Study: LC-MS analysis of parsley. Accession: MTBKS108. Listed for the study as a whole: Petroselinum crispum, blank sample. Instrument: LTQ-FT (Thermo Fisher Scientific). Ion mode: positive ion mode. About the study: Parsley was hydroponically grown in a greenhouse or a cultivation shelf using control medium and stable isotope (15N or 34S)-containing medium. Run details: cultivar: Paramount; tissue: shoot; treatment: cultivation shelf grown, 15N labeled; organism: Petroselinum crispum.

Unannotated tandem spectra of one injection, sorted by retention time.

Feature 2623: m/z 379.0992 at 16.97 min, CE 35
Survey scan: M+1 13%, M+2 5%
-----
(361.2638 : 999)
(180.9241 : 417)
(335.0991 : 351)
(289.0178 : 252)
(277.0358 : 205)
(247.2419 : 195)
(300.9858 : 174)
(216.9185 : 134)
(332.9696 : 127)
(343.1546 : 115)
(297.1559 : 113)
(265.1146 : 106)
(276.1623 : 103)
(272.9951 : 99)
(244.9886 : 98)
(261.1818 : 88)
(182.0368 : 88)
(322.9387 : 86)
(312.0178 : 81)
(317.1415 : 78)
(220.0603 : 78)
(149.1227 : 76)
(243.1963 : 72)
(314.3301 : 60)
(231.0638 : 53)
(307.1072 : 53)
(349.0119 : 52)
(290.9742 : 52)
(262.9902 : 49)
(293.1227 : 48)
(351.3741 : 45)
(274.0139 : 43)
(185.9569 : 40)
(303.2807 : 40)
(160.9760 : 40)
(150.8102 : 35)
-----

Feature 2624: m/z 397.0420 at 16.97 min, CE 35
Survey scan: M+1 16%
-----
(306.8902 : 999)
(378.9915 : 808)
(335.1128 : 709)
(262.9490 : 642)
(351.0355 : 543)
(249.0210 : 533)
(260.9675 : 481)
(280.9004 : 477)
(308.9179 : 119)
(272.9074 : 110)
(289.0110 : 102)
(361.0735 : 66)
(333.0760 : 54)
(305.9156 : 41)
(278.8519 : 39)
(323.1141 : 33)
(291.0084 : 33)
(217.0145 : 31)
(353.1805 : 29)
(314.9500 : 27)
(235.0093 : 25)
(276.9083 : 23)
(336.9773 : 22)
(319.0107 : 21)
-----

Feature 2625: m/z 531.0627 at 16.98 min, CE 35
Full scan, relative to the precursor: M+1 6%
-----
(397.1031 : 999)
(306.9805 : 140)
(277.0637 : 110)
(368.9661 : 88)
(336.9941 : 72)
(309.0401 : 26)
(323.1107 : 23)
-----

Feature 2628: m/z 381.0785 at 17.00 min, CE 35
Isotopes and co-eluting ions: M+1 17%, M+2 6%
-----
(362.9488 : 999)
(319.0717 : 165)
(200.9790 : 157)
(345.1056 : 156)
(291.0612 : 100)
(337.1381 : 84)
(219.0259 : 77)
(246.9463 : 59)
(274.9542 : 55)
(131.0401 : 47)
(233.0125 : 26)
(336.1431 : 25)
(213.1758 : 23)
-----

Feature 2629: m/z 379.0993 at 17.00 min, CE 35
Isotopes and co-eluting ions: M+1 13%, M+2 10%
-----
(361.1425 : 999)
(333.0770 : 331)
(335.1933 : 213)
(247.1079 : 162)
(289.1465 : 142)
(182.1727 : 138)
(277.2203 : 133)
(217.1231 : 122)
(291.0189 : 103)
(245.8701 : 100)
(234.7515 : 97)
(343.2775 : 96)
(272.9392 : 81)
(241.0930 : 77)
(331.9062 : 70)
(319.0653 : 70)
(275.1932 : 66)
(261.1468 : 60)
(263.2420 : 44)
(355.7899 : 44)
(348.9430 : 42)
(313.8108 : 39)
(320.9387 : 31)
(280.7258 : 29)
(317.9201 : 26)
(249.2202 : 26)
(342.2078 : 26)
(209.8651 : 22)
(265.3031 : 21)
(278.9377 : 21)
-----

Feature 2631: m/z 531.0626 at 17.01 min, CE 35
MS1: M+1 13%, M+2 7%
-----
(397.0092 : 999)
(306.8820 : 115)
(336.9269 : 84)
(277.0989 : 79)
(368.9248 : 74)
(351.1633 : 43)
(309.0106 : 24)
-----

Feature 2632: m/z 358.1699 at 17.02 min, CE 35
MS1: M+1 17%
-----
(295.0052 : 999)
(258.7532 : 266)
(294.3438 : 175)
(339.3727 : 105)
(257.8568 : 59)
(240.8471 : 56)
(132.9821 : 56)
(209.0931 : 54)
(115.0680 : 49)
(178.8583 : 46)
(296.3017 : 41)
(101.9403 : 40)
(162.9656 : 36)
(106.0296 : 35)
(222.8697 : 25)
(149.9984 : 23)
-----

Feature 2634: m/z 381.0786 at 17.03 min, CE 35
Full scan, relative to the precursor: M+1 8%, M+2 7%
-----
(363.0070 : 999)
(219.0848 : 307)
(319.1026 : 202)
(200.9117 : 166)
(345.1423 : 155)
(336.0987 : 132)
(290.8885 : 115)
(337.0826 : 87)
(275.0246 : 76)
(247.0127 : 63)
(335.1011 : 54)
(277.0701 : 53)
(264.9643 : 33)
(273.1605 : 32)
(293.1496 : 23)
(184.9754 : 22)
(131.1580 : 22)
(321.0198 : 21)
-----

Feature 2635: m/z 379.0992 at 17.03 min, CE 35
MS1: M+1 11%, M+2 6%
-----
(361.0617 : 999)
(297.1307 : 154)
(317.0316 : 130)
(289.3591 : 119)
(343.2328 : 101)
(182.0936 : 101)
(333.8687 : 75)
(332.7131 : 75)
(290.0819 : 70)
(247.0201 : 66)
(306.7321 : 64)
(273.0030 : 63)
(335.3292 : 62)
(313.0401 : 58)
(181.1951 : 58)
(315.0814 : 58)
(347.2941 : 54)
(330.9900 : 54)
(231.0752 : 52)
(149.0045 : 51)
(351.0947 : 44)
(363.1501 : 42)
(259.3247 : 41)
(282.2820 : 38)
(332.0341 : 35)
(369.9513 : 34)
(326.1516 : 32)
(215.1284 : 30)
(349.0300 : 29)
(272.0958 : 28)
(317.8749 : 25)
(359.8767 : 25)
(236.7564 : 23)
(342.0041 : 23)
(245.1667 : 22)
-----

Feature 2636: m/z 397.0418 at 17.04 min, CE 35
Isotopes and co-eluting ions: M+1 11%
-----
(306.9114 : 999)
(378.9502 : 724)
(335.0756 : 723)
(262.9258 : 593)
(351.1027 : 513)
(260.9774 : 498)
(249.0262 : 452)
(280.9028 : 422)
(306.2616 : 122)
(273.0234 : 109)
(289.0507 : 95)
(309.0326 : 92)
(360.8014 : 83)
(333.1362 : 62)
(235.0113 : 57)
(216.9716 : 48)
(315.0375 : 46)
(353.1388 : 35)
(278.9965 : 31)
(245.0816 : 23)
(336.9860 : 23)
(277.0451 : 23)
(198.8964 : 21)
(291.0767 : 20)
-----

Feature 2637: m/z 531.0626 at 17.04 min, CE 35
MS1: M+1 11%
-----
(397.0510 : 999)
(307.0161 : 114)
(277.0161 : 105)
(369.0610 : 79)
(336.8452 : 74)
(351.1398 : 42)
(395.9310 : 32)
(308.9058 : 25)
-----

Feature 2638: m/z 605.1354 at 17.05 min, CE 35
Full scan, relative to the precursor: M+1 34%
-----
(397.1503 : 999)
(396.4424 : 40)
(587.0504 : 27)
(470.8015 : 21)
-----

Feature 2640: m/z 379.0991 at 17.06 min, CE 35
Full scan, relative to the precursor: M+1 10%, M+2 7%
-----
(360.9243 : 999)
(181.1264 : 601)
(288.9630 : 405)
(319.0900 : 261)
(317.0830 : 240)
(263.2048 : 238)
(282.1923 : 207)
(216.1414 : 206)
(247.2588 : 202)
(186.9239 : 178)
(264.2235 : 143)
(335.3918 : 115)
(349.3860 : 111)
(333.0019 : 110)
(331.6974 : 106)
(312.9691 : 96)
(271.3180 : 96)
(244.9958 : 96)
(243.1665 : 95)
(254.9163 : 92)
(249.0623 : 82)
(301.0521 : 78)
(297.1210 : 72)
(334.3860 : 64)
(307.1152 : 58)
(269.9562 : 52)
(131.0335 : 46)
(271.9489 : 46)
(180.0691 : 45)
(205.0314 : 45)
(231.0561 : 43)
(265.9691 : 42)
(261.9673 : 40)
(216.8774 : 38)
(317.9540 : 37)
(277.0645 : 35)
-----

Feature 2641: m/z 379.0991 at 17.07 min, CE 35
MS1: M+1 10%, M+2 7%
-----
(363.1319 : 999)
(201.0777 : 223)
(219.0435 : 221)
(319.0526 : 175)
(345.2578 : 146)
(337.1216 : 129)
(290.8842 : 95)
(336.1011 : 73)
(247.0313 : 64)
(274.8912 : 52)
(344.6567 : 45)
(334.9919 : 32)
(320.7599 : 22)
(257.0134 : 20)
-----

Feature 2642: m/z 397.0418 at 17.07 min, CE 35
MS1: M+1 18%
-----
(306.9448 : 999)
(378.9727 : 850)
(335.0444 : 739)
(262.9650 : 554)
(260.9778 : 536)
(351.0039 : 514)
(248.9942 : 507)
(281.0359 : 440)
(272.8956 : 110)
(361.0309 : 87)
(288.9250 : 86)
(308.9900 : 85)
(306.3187 : 60)
(262.3244 : 49)
(291.0034 : 48)
(217.0676 : 47)
(278.7668 : 37)
(314.9562 : 35)
(350.2779 : 33)
(276.9636 : 33)
(333.0639 : 32)
(235.0017 : 29)
(246.9839 : 26)
(360.2727 : 25)
(337.1290 : 22)
(323.0746 : 21)
(366.1534 : 20)
-----

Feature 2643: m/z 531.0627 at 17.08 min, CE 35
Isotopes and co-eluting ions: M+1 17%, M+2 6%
-----
(397.0913 : 999)
(306.9990 : 152)
(369.0519 : 105)
(277.0425 : 94)
(336.9114 : 52)
(351.0124 : 40)
(308.9760 : 25)
(323.0953 : 21)
-----

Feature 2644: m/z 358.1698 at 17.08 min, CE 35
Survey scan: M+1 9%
-----
(294.9483 : 999)
(258.7466 : 311)
(293.8991 : 95)
(209.0015 : 81)
(339.1899 : 68)
(114.9637 : 67)
(226.0811 : 51)
(257.7706 : 48)
(314.3335 : 43)
(106.1039 : 35)
(162.8516 : 30)
(150.1250 : 28)
(241.1428 : 27)
(132.9198 : 23)
(178.9510 : 23)
-----

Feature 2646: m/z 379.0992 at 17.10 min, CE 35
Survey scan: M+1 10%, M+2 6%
-----
(361.0494 : 999)
(317.0002 : 205)
(247.1973 : 201)
(245.1298 : 186)
(282.2072 : 166)
(360.1725 : 161)
(333.0789 : 141)
(311.3130 : 135)
(274.9649 : 119)
(305.2755 : 119)
(181.0862 : 111)
(271.9507 : 108)
(288.9581 : 96)
(274.2231 : 94)
(263.0807 : 83)
(335.1677 : 81)
(342.3660 : 74)
(276.0603 : 66)
(248.9731 : 61)
(321.0883 : 55)
(163.0322 : 54)
(261.1821 : 52)
(281.1918 : 51)
(332.0448 : 50)
(243.1094 : 48)
(217.1253 : 47)
(310.2466 : 47)
(343.1496 : 46)
(185.1018 : 46)
(215.1793 : 46)
(344.2457 : 37)
(198.0889 : 34)
(273.0972 : 32)
(262.2682 : 29)
(288.2283 : 28)
(351.2361 : 23)
-----

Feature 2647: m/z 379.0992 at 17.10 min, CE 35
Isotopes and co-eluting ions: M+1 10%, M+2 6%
-----
(363.0245 : 999)
(219.0247 : 199)
(318.9891 : 173)
(345.0622 : 157)
(201.0092 : 148)
(337.1767 : 96)
(336.0432 : 84)
(290.7769 : 76)
(275.0449 : 54)
(247.0142 : 48)
(335.0044 : 45)
(321.1751 : 32)
(265.0372 : 23)
(130.9585 : 21)
(277.0582 : 20)
-----

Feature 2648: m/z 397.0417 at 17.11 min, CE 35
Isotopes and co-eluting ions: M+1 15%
-----
(306.8830 : 999)
(378.9662 : 849)
(335.0378 : 708)
(262.9940 : 682)
(351.0657 : 519)
(261.0574 : 513)
(248.9105 : 452)
(280.8624 : 448)
(272.9994 : 116)
(309.0212 : 104)
(361.0061 : 103)
(289.0224 : 99)
(332.9992 : 47)
(234.9295 : 39)
(291.0590 : 39)
(216.9751 : 38)
(278.9902 : 32)
(276.9426 : 31)
(336.9825 : 26)
(305.1875 : 26)
(198.8320 : 23)
(353.1293 : 22)
(245.0244 : 22)
(307.8241 : 22)
(247.0446 : 20)
-----

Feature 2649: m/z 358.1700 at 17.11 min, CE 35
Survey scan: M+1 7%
-----
(295.0201 : 999)
(258.8418 : 275)
(294.3693 : 233)
(208.7594 : 130)
(258.2259 : 97)
(314.3820 : 71)
(114.8676 : 58)
(225.9662 : 53)
(162.9003 : 43)
(150.0011 : 36)
(106.0789 : 35)
(276.8665 : 29)
(296.2492 : 27)
-----

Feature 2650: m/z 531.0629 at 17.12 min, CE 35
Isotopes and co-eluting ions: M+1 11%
-----
(397.0546 : 999)
(306.9190 : 136)
(336.8745 : 96)
(276.9854 : 96)
(369.0146 : 90)
(351.0839 : 26)
-----

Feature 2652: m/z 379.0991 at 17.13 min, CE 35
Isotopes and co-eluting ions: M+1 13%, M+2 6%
-----
(360.8669 : 999)
(181.0628 : 663)
(289.0295 : 420)
(247.1539 : 349)
(277.1766 : 299)
(333.2658 : 270)
(334.9900 : 267)
(272.8599 : 261)
(203.0628 : 255)
(284.1014 : 207)
(363.3811 : 198)
(319.2111 : 190)
(316.9951 : 182)
(217.1296 : 144)
(231.0226 : 144)
(275.2770 : 139)
(249.0151 : 136)
(257.1158 : 126)
(288.1113 : 120)
(290.7278 : 113)
(124.8742 : 108)
(263.0956 : 107)
(283.0288 : 101)
(301.2871 : 99)
(221.0754 : 94)
(280.8828 : 90)
(342.8876 : 81)
(113.8968 : 78)
(279.1356 : 78)
(131.1169 : 75)
(153.1744 : 67)
(270.9858 : 66)
(202.2449 : 64)
(245.1385 : 64)
(313.9961 : 62)
(258.9999 : 62)
-----

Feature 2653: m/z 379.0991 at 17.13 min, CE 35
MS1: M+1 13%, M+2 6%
-----
(362.9591 : 999)
(201.0807 : 224)
(319.0482 : 173)
(219.0829 : 164)
(336.8079 : 162)
(290.8275 : 153)
(247.1191 : 110)
(345.0676 : 109)
(275.1000 : 89)
(320.7482 : 33)
(348.9352 : 26)
(276.8966 : 21)
-----

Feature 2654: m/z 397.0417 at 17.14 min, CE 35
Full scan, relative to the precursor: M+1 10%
-----
(306.8659 : 999)
(379.0157 : 761)
(263.0302 : 600)
(335.0075 : 600)
(351.1255 : 511)
(249.0021 : 486)
(280.9501 : 484)
(260.9470 : 474)
(309.0253 : 120)
(273.0306 : 101)
(289.0880 : 88)
(361.0412 : 70)
(333.0065 : 54)
(235.0285 : 36)
(216.9659 : 32)
(279.0025 : 29)
(314.9278 : 28)
(291.0109 : 27)
(353.1094 : 25)
(277.1490 : 24)
(245.0137 : 24)
(337.1714 : 23)
(360.1396 : 22)
(198.7855 : 21)
-----

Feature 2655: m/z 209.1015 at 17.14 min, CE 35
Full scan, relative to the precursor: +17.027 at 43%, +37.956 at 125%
-----
(163.0050 : 999)
(190.9943 : 519)
(168.0357 : 245)
(180.9592 : 181)
(177.1657 : 94)
(145.0170 : 87)
(172.9440 : 63)
(192.9861 : 58)
(149.0866 : 40)
(135.0654 : 39)
(164.9072 : 37)
(195.0167 : 24)
-----

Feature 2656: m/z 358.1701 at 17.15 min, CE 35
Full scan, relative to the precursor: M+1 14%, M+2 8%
-----
(294.8700 : 999)
(259.0461 : 205)
(258.2883 : 173)
(114.9489 : 59)
(225.9402 : 47)
(106.0498 : 31)
(312.2764 : 29)
(162.9139 : 25)
(295.9195 : 20)
-----

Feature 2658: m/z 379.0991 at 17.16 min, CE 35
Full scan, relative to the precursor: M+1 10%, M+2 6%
-----
(361.0812 : 999)
(289.0333 : 187)
(181.0798 : 185)
(333.2960 : 149)
(246.9346 : 133)
(291.0244 : 115)
(231.0063 : 113)
(315.2756 : 107)
(316.9958 : 103)
(282.1696 : 95)
(335.1158 : 90)
(280.9874 : 90)
(360.0878 : 89)
(182.0723 : 82)
(257.9574 : 71)
(249.1256 : 70)
(245.1135 : 69)
(253.0590 : 67)
(287.2862 : 67)
(274.0498 : 66)
(262.9584 : 60)
(352.2580 : 59)
(257.1277 : 57)
(336.3875 : 52)
(277.2097 : 48)
(250.1822 : 46)
(351.3629 : 46)
(216.9081 : 45)
(363.1526 : 44)
(211.9602 : 41)
(273.2031 : 37)
(198.7995 : 34)
(275.9371 : 33)
(275.0761 : 32)
(288.0204 : 31)
(362.1022 : 30)
-----

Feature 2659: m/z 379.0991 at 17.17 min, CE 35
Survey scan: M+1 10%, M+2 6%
-----
(363.2033 : 999)
(345.1584 : 292)
(319.0252 : 268)
(219.0450 : 225)
(200.9989 : 202)
(337.0838 : 157)
(274.8719 : 82)
(291.1995 : 70)
(336.0547 : 64)
(321.1479 : 62)
(277.0453 : 59)
(335.2971 : 40)
(247.1155 : 39)
(131.1755 : 27)
-----

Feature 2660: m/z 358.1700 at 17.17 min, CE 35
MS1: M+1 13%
-----
(295.0691 : 999)
(208.8121 : 190)
(296.3713 : 66)
(114.9725 : 62)
(314.3610 : 62)
(162.9229 : 55)
(149.9274 : 50)
(257.8210 : 42)
(106.0612 : 29)
(290.9877 : 21)
-----

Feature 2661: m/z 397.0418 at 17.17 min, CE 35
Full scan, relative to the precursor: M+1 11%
-----
(306.9012 : 999)
(379.0370 : 776)
(335.1003 : 631)
(263.0594 : 572)
(280.9604 : 506)
(350.9931 : 499)
(249.0150 : 446)
(260.9886 : 435)
(272.9711 : 124)
(289.0956 : 96)
(308.9909 : 90)
(360.9371 : 73)
(332.9806 : 46)
(246.9947 : 33)
(315.1348 : 30)
(290.8651 : 29)
(323.1585 : 28)
(216.9720 : 28)
(276.9908 : 27)
(336.8852 : 26)
(235.0529 : 26)
(244.9751 : 25)
(353.1234 : 23)
(199.0504 : 20)
-----

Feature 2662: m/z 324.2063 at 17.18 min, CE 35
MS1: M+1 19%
-----
(268.1755 : 999)
(212.1448 : 35)
-----

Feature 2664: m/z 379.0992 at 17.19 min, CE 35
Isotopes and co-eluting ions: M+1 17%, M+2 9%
-----
(360.9157 : 999)
(181.1128 : 281)
(317.0469 : 279)
(313.0090 : 197)
(369.0830 : 196)
(272.0199 : 145)
(247.1219 : 141)
(314.9728 : 133)
(272.9139 : 129)
(332.9717 : 112)
(291.1639 : 105)
(307.0548 : 105)
(262.7251 : 99)
(335.2874 : 95)
(276.9998 : 93)
(323.0239 : 88)
(351.1222 : 88)
(320.8143 : 83)
(182.1824 : 78)
(348.2695 : 75)
(289.2231 : 74)
(299.2419 : 64)
(186.1977 : 62)
(331.9708 : 59)
(233.1111 : 59)
(258.0135 : 58)
(303.1274 : 53)
(267.1055 : 40)
(233.9730 : 37)
(239.1253 : 37)
(363.3026 : 36)
(245.1685 : 35)
(370.0906 : 34)
(319.1364 : 34)
(122.9233 : 32)
(171.1555 : 29)
-----

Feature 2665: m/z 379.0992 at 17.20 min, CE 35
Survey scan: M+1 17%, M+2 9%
-----
(362.9850 : 999)
(319.0758 : 214)
(219.0754 : 210)
(201.0073 : 161)
(345.1084 : 159)
(336.9887 : 89)
(290.8171 : 80)
(276.9699 : 60)
(130.9560 : 45)
(247.0887 : 44)
(336.0913 : 44)
(264.8824 : 37)
(321.2024 : 36)
(275.0261 : 35)
(335.0457 : 31)
(316.0301 : 27)
(344.3527 : 25)
(322.0054 : 23)
(280.1737 : 21)
(314.0924 : 20)
-----

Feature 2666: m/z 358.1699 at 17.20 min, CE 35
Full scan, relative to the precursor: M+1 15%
-----
(340.6955 : 999)
(294.9308 : 758)
(340.0217 : 299)
(294.2006 : 132)
(208.9291 : 107)
(114.9712 : 73)
(178.8260 : 37)
(163.0226 : 31)
(106.0404 : 30)
(257.9775 : 26)
(286.3590 : 20)
-----

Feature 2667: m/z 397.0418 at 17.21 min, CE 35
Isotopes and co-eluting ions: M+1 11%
-----
(306.9898 : 999)
(379.0055 : 792)
(335.1340 : 615)
(351.0558 : 592)
(262.9073 : 550)
(261.0293 : 545)
(248.9877 : 483)
(280.8572 : 467)
(360.8303 : 104)
(272.9797 : 92)
(309.1459 : 77)
(289.0186 : 58)
(333.1024 : 45)
(235.1380 : 43)
(279.0411 : 33)
(276.9694 : 31)
(353.1447 : 31)
(216.8043 : 30)
(199.0090 : 28)
(337.0416 : 27)
(246.8810 : 24)
(319.0355 : 23)
(366.0523 : 22)
(290.9481 : 21)
(244.9307 : 21)
-----

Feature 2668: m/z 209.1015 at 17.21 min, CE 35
-----
(162.9853 : 999)
(191.0609 : 402)
(167.9265 : 362)
(144.9566 : 104)
(177.0955 : 90)
(181.1105 : 74)
(193.0810 : 59)
(148.9859 : 33)
(173.0480 : 30)
(165.1236 : 30)
(153.1207 : 25)
(146.9638 : 24)
(121.0532 : 24)
(118.9989 : 22)
(166.9700 : 21)
(105.0041 : 21)
(86.9978 : 20)
-----

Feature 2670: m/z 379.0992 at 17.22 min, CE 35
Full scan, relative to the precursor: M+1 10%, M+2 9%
-----
(361.1273 : 999)
(360.3616 : 409)
(181.0695 : 332)
(332.9677 : 324)
(335.1574 : 281)
(369.0652 : 245)
(216.9675 : 201)
(275.0677 : 197)
(271.0524 : 192)
(246.9433 : 169)
(290.2276 : 166)
(331.2314 : 137)
(288.9887 : 133)
(358.0238 : 128)
(277.0505 : 124)
(281.0443 : 111)
(351.2510 : 103)
(317.1730 : 94)
(302.1561 : 91)
(306.8089 : 83)
(243.0686 : 74)
(313.0385 : 69)
(206.0340 : 68)
(343.2271 : 67)
(241.1491 : 57)
(265.2583 : 52)
(321.3256 : 51)
(245.0986 : 50)
(180.0970 : 48)
(267.0328 : 48)
(239.1065 : 48)
(354.3724 : 45)
(363.1449 : 45)
(149.0449 : 42)
(273.8666 : 41)
(350.3195 : 39)
-----

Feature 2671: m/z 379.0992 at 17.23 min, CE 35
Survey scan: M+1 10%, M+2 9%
-----
(362.9888 : 999)
(319.0234 : 289)
(336.9244 : 202)
(219.0060 : 179)
(201.0738 : 153)
(345.0732 : 148)
(277.1254 : 75)
(274.9919 : 73)
(246.9068 : 68)
(291.0298 : 56)
(257.0098 : 32)
(321.1503 : 29)
(131.0824 : 27)
(371.9850 : 22)
(264.8596 : 21)
(229.1432 : 21)
-----

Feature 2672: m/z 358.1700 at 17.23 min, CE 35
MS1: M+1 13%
-----
(295.0338 : 999)
(258.9476 : 300)
(208.8101 : 120)
(294.3478 : 107)
(339.3553 : 103)
(257.8447 : 43)
(114.8869 : 41)
(226.0128 : 35)
(293.1037 : 32)
(149.8933 : 27)
(240.7995 : 21)
-----
